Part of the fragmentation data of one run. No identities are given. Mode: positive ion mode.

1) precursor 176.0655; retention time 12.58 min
intense (33-100%): 130.063. moderate (8-33%): 103.052, 118.063, 131.068. faint (0-8%): 91.048, 102.045, 104.055, 117.056, 119.062, 128.046, 158.061.

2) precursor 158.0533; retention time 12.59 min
intense (33-100%): 102.046, 130.062, 131.070. moderate (8-33%): 93.051, 95.087, 103.054, 107.055, 114.041, 115.049, 117.060, 128.037, 132.073, 138.068. faint (0-8%): 94.033.

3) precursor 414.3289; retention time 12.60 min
intense (33-100%): 414.332. moderate (8-33%): 98.092. faint (0-8%): 132.074, 396.320, 398.307, 399.308, 412.314.

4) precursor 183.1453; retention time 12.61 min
intense (33-100%): 101.105, 109.024, 109.096, 115.050, 125.052, 138.130. moderate (8-33%): 91.044, 93.061, 94.058, 95.047, 97.035, 103.005, 105.047, 108.053, 110.042, 110.115, 111.077, 112.018, 113.038, 114.080, 118.054, 119.041, 121.082, 122.069, 123.051, 126.055, 126.131, 128.063, 129.051, 134.053, 134.993, 135.096, 136.066, 144.083, 156.158, 167.066.

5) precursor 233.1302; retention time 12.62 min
intense (33-100%): 106.057, 107.051, 110.057, 115.049, 116.052, 118.071, 120.048, 130.060, 131.056, 133.053, 144.044, 146.065. moderate (8-33%): 90.028, 91.046, 95.049, 102.054, 103.053, 109.117, 111.048, 117.059, 119.056, 121.000, 121.077, 125.033, 128.054, 129.039, 132.090, 134.067, 138.047, 139.061, 154.076, 155.068, 162.061, 169.115, 174.053, 231.118.

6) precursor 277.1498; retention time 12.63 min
intense (33-100%): 107.048, 136.072. moderate (8-33%): 91.052, 103.049, 105.065, 108.051, 114.041, 137.075, 149.022. faint (0-8%): 92.043, 93.048, 110.087, 111.002, 113.041, 114.101, 115.066, 116.046, 118.061, 121.026, 121.066, 126.040, 128.993, 130.078, 133.091, 134.064, 135.072, 147.086, 148.068, 153.051, 159.102, 164.105, 172.137, 236.884, 249.154, 262.102, 275.121.

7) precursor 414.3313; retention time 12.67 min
intense (33-100%): 414.336. moderate (8-33%): 98.092. faint (0-8%): 99.094, 109.097, 126.125, 396.327, 398.306, 399.307, 412.320.

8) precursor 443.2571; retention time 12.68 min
intense (33-100%): 233.132, 251.137. moderate (8-33%): 114.085, 121.067, 234.123, 252.134, 274.151. faint (0-8%): 100.031, 105.063, 116.047, 122.074, 129.072, 130.061, 135.090, 138.116, 139.077, 144.065, 147.062, 151.082, 169.080, 194.135, 232.052, 235.121, 266.053, 267.097, 275.145, 290.123, 300.121, 311.092, 339.152, 354.160, 367.198, 409.159, 426.146, 427.127, 428.152.

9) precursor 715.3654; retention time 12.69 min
intense (33-100%): 313.105, 331.116, 505.231, 523.243. moderate (8-33%): 295.096, 506.233, 524.246. faint (0-8%): 267.100, 285.112, 296.101, 303.121, 314.111, 332.119, 336.125, 507.232, 525.244, 546.249.

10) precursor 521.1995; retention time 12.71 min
intense (33-100%): 311.093, 312.124, 313.108, 329.078, 493.208. moderate (8-33%): 110.052, 120.072, 121.070, 139.099, 267.073, 277.145, 295.097, 299.124, 300.130, 301.141, 303.107, 308.109, 308.970, 309.102, 310.112, 314.110, 315.101, 330.078, 331.110, 343.097, 459.102, 475.197, 476.206, 487.177, 489.255, 494.206, 495.227, 507.281, 510.208, 519.211. faint (0-8%): 271.103.

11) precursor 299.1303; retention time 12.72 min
intense (33-100%): 130.067, 267.110, 282.123. moderate (8-33%): 104.044, 113.062, 117.052, 120.078, 128.048, 132.049, 139.085, 145.072, 146.058, 268.119, 283.114, 297.127. faint (0-8%): 93.060, 98.056, 103.056, 105.062, 108.055, 110.055, 114.062, 115.051, 118.060, 119.073, 121.070, 122.082, 125.076, 147.089, 157.089, 167.067, 175.138, 254.140, 265.114, 272.142, 281.090.

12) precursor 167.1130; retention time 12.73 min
intense (33-100%): 121.072, 137.104, 149.113. moderate (8-33%): 94.058, 96.071, 105.068, 106.063, 107.060, 108.058, 110.084, 115.057, 119.066, 120.072, 122.076, 123.087, 133.067, 134.082, 135.099, 136.073, 138.108, 150.116. faint (0-8%): 76.011, 91.049, 93.051, 95.057, 98.050, 106.856, 106.958, 109.082, 118.057, 122.959, 125.098, 130.062, 140.006, 148.074, 152.189.

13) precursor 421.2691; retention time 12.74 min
intense (33-100%): 114.089, 138.126, 154.074, 211.152. moderate (8-33%): 98.055, 110.059, 127.084, 155.154, 183.154. faint (0-8%): 113.071, 115.091, 126.123, 139.131, 153.067, 155.081, 156.154, 166.124, 194.121, 212.153.

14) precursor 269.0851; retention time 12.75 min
intense (33-100%): 91.049, 104.059, 105.052, 106.063, 116.099, 126.088, 130.059, 139.061, 253.126, 267.135. moderate (8-33%): 97.077, 98.053, 102.055, 112.840, 115.045, 116.046, 117.045, 121.081, 123.046, 125.101, 131.011, 131.058, 136.065, 137.039, 137.095, 138.096, 145.064, 147.087, 149.035, 156.043, 168.078, 178.069, 183.147, 192.099, 211.145, 266.777.

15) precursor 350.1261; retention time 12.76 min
intense (33-100%): 130.062, 350.129. moderate (8-33%): 103.052, 107.048, 108.050, 110.074, 117.052, 120.042, 121.062, 123.084, 124.036, 125.065, 131.075, 138.075, 140.061, 148.062, 317.105, 318.136, 320.144, 325.069, 334.189, 348.131. faint (0-8%): 119.041, 127.081, 172.057, 266.147, 270.087, 274.977, 289.088, 305.108, 329.080, 330.109, 331.146, 332.156, 333.077, 337.078.

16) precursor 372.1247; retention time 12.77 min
intense (33-100%): 105.066, 136.061, 331.115. moderate (8-33%): 103.048, 111.043, 114.088, 122.083, 129.058, 137.059, 295.100, 313.104, 314.106, 353.123, 370.169. faint (0-8%): 91.050, 99.085, 107.057, 119.035, 124.032, 138.046, 138.122, 140.028, 141.101, 144.064, 162.097, 171.056, 278.149, 281.094, 291.078, 300.115, 319.179, 328.083, 332.108, 340.054, 341.132, 360.076.

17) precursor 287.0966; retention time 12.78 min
intense (33-100%): 98.054, 114.090, 138.125, 211.145. moderate (8-33%): 110.081, 112.025, 126.077, 154.072, 267.109, 268.115, 287.101. faint (0-8%): 94.060, 96.076, 99.048, 103.063, 107.080, 108.077, 109.076, 118.057, 119.063, 120.068, 122.063, 123.061, 125.062, 127.082, 130.076, 131.039, 137.069, 138.044, 145.067, 151.064, 153.064, 155.162, 165.066, 183.151, 271.112.

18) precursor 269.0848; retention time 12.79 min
intense (33-100%): 111.055, 113.096, 114.088, 117.041, 123.079, 130.064, 138.051, 138.131, 144.083, 145.070, 147.098, 167.097, 180.080, 211.138, 267.100. moderate (8-33%): 95.038, 100.060, 107.100, 109.049, 115.056, 116.045, 118.989, 120.047, 121.048, 125.026, 125.075, 129.063, 136.059, 166.109, 168.041, 194.107, 206.082, 252.051, 253.080, 264.103, 267.198.

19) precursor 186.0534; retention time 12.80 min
intense (33-100%): 112.014, 113.029, 144.047. moderate (8-33%): 114.036, 126.036, 140.050. faint (0-8%): 97.028, 98.006, 99.025, 102.038, 103.046, 104.050, 105.062, 107.076, 108.051, 109.015, 110.070, 112.146, 115.032, 121.064, 124.034, 125.085, 127.029, 129.047, 130.061, 133.072, 138.980, 141.061, 145.044, 146.038, 146.102, 166.050.

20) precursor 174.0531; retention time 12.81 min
intense (33-100%): 130.063. moderate (8-33%): 94.061, 96.038, 101.032, 102.048, 103.056, 115.051, 116.072, 118.057, 123.023, 128.108, 161.074. faint (0-8%): 48.063, 95.900, 129.037, 131.932, 143.074, 147.010.

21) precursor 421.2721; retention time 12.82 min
intense (33-100%): 114.089, 138.126, 211.152. moderate (8-33%): 98.055, 127.084, 154.074, 183.150, 212.154. faint (0-8%): 110.058, 115.092, 139.129, 155.154, 166.124, 194.123.

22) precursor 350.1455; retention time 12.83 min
intense (33-100%): 130.061. moderate (8-33%): 120.051, 131.067, 348.185. faint (0-8%): 103.051, 105.069, 107.047, 108.038, 114.117, 116.044, 118.058, 121.063, 132.080, 134.098, 135.061, 136.076, 144.075, 147.090, 155.082, 164.073, 186.087, 259.085, 260.037, 269.088, 270.128, 287.134, 288.145, 289.098, 297.002, 303.113, 304.121, 317.090, 320.084, 325.088, 330.702, 331.319.

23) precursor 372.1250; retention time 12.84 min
intense (33-100%): 105.069, 136.060. moderate (8-33%): 103.049, 122.091, 137.056, 295.104, 313.108, 331.118, 370.156. faint (0-8%): 91.048, 107.048, 108.046, 110.061, 114.116, 119.035, 120.030, 121.033, 123.073, 130.062, 131.050, 135.034, 148.084, 151.042, 159.064, 162.073, 164.116, 198.983, 211.138, 258.078, 271.089, 311.089, 332.160, 336.160, 338.129, 352.190, 369.193.

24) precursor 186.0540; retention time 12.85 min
intense (33-100%): 112.019, 113.028, 126.030, 144.048. moderate (8-33%): 97.999, 99.017, 110.055, 114.055, 115.048, 121.094, 145.052. faint (0-8%): 95.064, 95.996, 96.073, 97.004, 103.061, 104.038, 106.062, 107.082, 108.074, 111.066, 117.941, 122.081, 123.029, 125.060, 127.035, 128.043, 130.059, 131.058, 134.093, 146.043, 153.054, 154.067, 157.067, 158.058.

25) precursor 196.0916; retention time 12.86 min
intense (33-100%): 94.057, 107.058, 121.067, 133.072, 137.102. moderate (8-33%): 92.048, 93.057, 95.068, 98.053, 100.065, 104.043, 108.003, 108.065, 111.058, 115.052, 116.044, 116.105, 118.943, 119.052, 120.089, 122.056, 123.091, 124.973, 127.070, 128.056, 134.110, 135.094, 138.052, 140.083, 145.063, 146.076, 149.110, 177.091, 178.039, 179.109, 182.090.

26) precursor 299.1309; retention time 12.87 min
intense (33-100%): 130.061, 267.114, 282.123. moderate (8-33%): 103.048, 120.077, 128.047, 132.041, 146.062, 158.061, 268.121, 283.123. faint (0-8%): 98.053, 104.046, 106.068, 113.068, 114.061, 115.053, 118.087, 119.069, 122.047, 125.073, 131.065, 133.054, 134.057, 139.090, 144.080, 150.085, 155.079, 157.081, 167.079, 254.134, 255.122, 272.134, 281.085, 292.767, 297.126.

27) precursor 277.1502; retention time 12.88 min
intense (33-100%): 107.048, 136.073. moderate (8-33%): 91.048, 108.052, 114.039, 119.045, 277.148. faint (0-8%): 103.048, 109.063, 113.036, 115.050, 120.044, 121.055, 122.072, 135.070, 137.087, 262.087.

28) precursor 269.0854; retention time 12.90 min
intense (33-100%): 95.011, 95.077, 108.034, 113.008, 115.070, 117.053, 118.067, 119.069, 120.045, 121.078, 130.068, 133.066, 137.050, 138.127, 139.078, 142.056, 143.127, 144.060, 154.037, 154.119, 162.049, 169.107, 187.092, 267.128. moderate (8-33%): 94.056, 98.983, 104.041, 107.042, 112.031, 124.031, 134.061, 136.061, 145.071, 153.046, 202.118, 247.133.

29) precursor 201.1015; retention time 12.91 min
intense (33-100%): 120.040, 201.105. moderate (8-33%): 92.024, 102.035, 103.049, 104.043, 108.040, 109.051, 115.047, 116.047, 117.055, 118.055, 119.035, 124.064, 129.039, 130.059, 131.058, 132.066, 137.042, 160.057. faint (0-8%): 89.030, 107.079, 110.080, 113.046, 121.049, 127.075, 129.093, 139.109, 140.049, 146.066, 154.074, 155.052, 158.059, 161.066, 166.062, 177.053.

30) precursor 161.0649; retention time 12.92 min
intense (33-100%): 105.066, 120.046. moderate (8-33%): 90.037, 91.035, 106.060, 107.043, 108.047, 115.050, 117.064, 118.059, 121.067, 128.059, 130.094, 131.097, 132.073, 133.060, 134.055, 135.062, 142.044, 143.061, 144.072. faint (0-8%): 88.956, 111.064, 117.150, 128.959, 133.977, 146.948, 159.076.

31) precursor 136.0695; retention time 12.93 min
intense (33-100%): 91.047, 120.039. moderate (8-33%): 107.035, 134.000. faint (0-8%): 46.054.

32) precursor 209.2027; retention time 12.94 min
intense (33-100%): 98.054, 114.090, 138.126. moderate (8-33%): 127.089, 154.072, 183.150. faint (0-8%): 95.068, 96.073, 97.056, 108.072, 109.071, 110.058, 112.021, 115.058, 121.066, 125.068, 137.065, 150.055, 153.062, 155.154, 166.123, 209.202.

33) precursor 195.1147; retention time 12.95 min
intense (33-100%): 107.060, 121.066, 122.079, 123.088, 149.108. moderate (8-33%): 93.043, 94.057, 95.062, 98.057, 103.046, 104.044, 106.061, 108.051, 109.012, 109.082, 110.049, 115.048, 116.095, 117.065, 118.042, 119.075, 120.062, 124.124, 129.048, 131.057, 132.065, 133.076, 134.076, 135.037, 135.092, 136.077, 138.005, 139.087, 150.109, 153.120, 177.119.

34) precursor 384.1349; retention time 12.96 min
intense (33-100%): 98.056, 114.092, 120.042, 128.106, 130.058, 132.095, 138.128, 382.139. moderate (8-33%): 111.120, 118.062, 129.107, 136.045, 148.076, 154.075, 157.095, 166.116, 195.135, 211.147, 212.127, 265.118, 270.144, 272.123, 286.122, 308.122, 310.070, 322.113, 323.148, 324.071, 324.143, 334.160, 338.106, 347.112, 353.119, 365.141, 366.237, 367.116.

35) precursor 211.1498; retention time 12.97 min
intense (33-100%): 98.054, 114.089, 138.127. moderate (8-33%): 110.058, 127.086, 154.073, 155.154, 183.152, 211.152. faint (0-8%): 94.059, 95.065, 96.074, 99.060, 108.079, 115.090, 125.070, 137.069, 139.129, 140.049, 153.066, 166.124, 167.154, 184.153, 194.119.

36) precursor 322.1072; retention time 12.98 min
intense (33-100%): 95.050, 105.068, 109.068, 110.061, 112.036, 112.142, 113.058, 115.046, 116.038, 120.068, 124.067, 130.063, 132.076, 150.055, 174.115, 187.124, 245.128, 263.983, 264.100, 277.177, 286.076, 289.129, 290.079, 304.098, 305.097, 320.123. moderate (8-33%): 99.036, 133.060, 163.092, 171.081, 199.054, 275.104, 280.080, 292.081, 303.255, 313.214.

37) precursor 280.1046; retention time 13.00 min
intense (33-100%): 262.087. moderate (8-33%): 263.086, 264.086. faint (0-8%): 91.046, 93.035, 97.005, 103.051, 107.047, 118.061, 119.062, 120.057, 121.043, 130.059, 131.048, 145.065, 146.056, 148.063, 149.066.

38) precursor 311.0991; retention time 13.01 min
intense (33-100%): 100.998, 120.046. moderate (8-33%): 92.039, 100.077, 130.057, 134.057, 135.068, 148.036, 293.117. faint (0-8%): 91.053, 95.033, 98.008, 102.005, 102.993, 105.067, 106.071, 110.053, 114.079, 116.050, 118.061, 121.066, 133.046, 137.062, 146.057, 149.048, 163.061, 164.102, 233.128, 267.074, 280.083, 284.134, 285.108, 291.100, 295.089, 297.121, 309.120.

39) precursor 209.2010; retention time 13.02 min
intense (33-100%): 98.053, 114.089, 138.126. moderate (8-33%): 110.058, 127.089, 154.073, 155.153, 183.151. faint (0-8%): 94.059, 95.064, 96.073, 97.041, 125.068, 137.072, 153.066, 166.121, 167.154, 194.118, 209.204.

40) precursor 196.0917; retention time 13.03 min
intense (33-100%): 94.056, 122.073, 123.091, 149.108, 150.111. moderate (8-33%): 91.048, 94.999, 95.063, 97.030, 98.056, 105.076, 107.059, 108.061, 109.069, 113.064, 115.056, 120.041, 121.083, 124.098, 125.066, 133.080, 134.082, 135.080, 136.095, 137.077, 137.152, 141.134, 146.075, 151.085, 154.069, 169.135, 194.106. faint (0-8%): 118.065, 126.019, 143.084, 152.118.

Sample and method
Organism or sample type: Streptomyces
MS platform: GCT
Study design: Streptomyces isolates were obtained from marine sponges around an island and profiled by mass spectrometry. The runs are four different isolates without replicates or a designed comparison.
Setting: marine sponge-associated
Material: bacterial culture isolated from marine sponge
Project: Streptomyces from around Sabang island
Tags: Marine Bacteria, Streptomyces
